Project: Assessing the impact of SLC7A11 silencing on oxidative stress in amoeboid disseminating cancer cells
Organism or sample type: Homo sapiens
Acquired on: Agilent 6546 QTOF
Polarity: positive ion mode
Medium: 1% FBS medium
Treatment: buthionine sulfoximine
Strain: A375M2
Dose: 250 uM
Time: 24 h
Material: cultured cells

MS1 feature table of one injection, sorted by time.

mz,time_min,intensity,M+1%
208.099,8.17,2.0e4,-
102.055,8.17,1.3e4,-
414.839,8.17,9.2e3,-
191.073,8.17,7.8e3,-
136.931,8.17,7.6e3,-
230.081,8.17,5.9e3,-
594.843,8.17,4.8e3,-
376.892,8.19,1.9e4,-
196.916,8.19,1.0e4,-
289.687,8.19,8.9e3,-
590.802,8.19,5.4e3,-
429.232,8.19,4.3e3,-
410.820,8.19,4.2e3,-
228.923,8.20,7.3e3,-
394.851,8.20,5.2e3,-
441.331,8.22,1.6e4,27
302.891,8.22,1.2e4,-
230.889,8.22,7.5e3,-
245.185,8.22,5.5e3,-
552.855,8.22,5.2e3,-
282.904,8.22,5.1e3,-
100.112,8.22,4.9e3,-
470.965,8.24,5.7e3,-
127.072,8.24,4.6e3,-
137.986,8.24,4.5e3,-
448.984,8.26,1.4e4,13
319.026,8.26,9.4e3,-
321.227,8.26,7.2e3,-
153.995,8.26,6.6e3,-
384.771,8.27,2.3e4,52
146.972,8.27,2.3e4,-
104.950,8.27,1.4e4,-
148.970,8.27,9.4e3,-
186.075,8.27,6.9e3,-
118.941,8.27,6.9e3,-
106.948,8.27,6.8e3,-
131.961,8.27,4.7e3,-
362.216,8.27,4.2e3,-
197.127,8.29,1.8e4,-
515.237,8.29,1.3e4,30
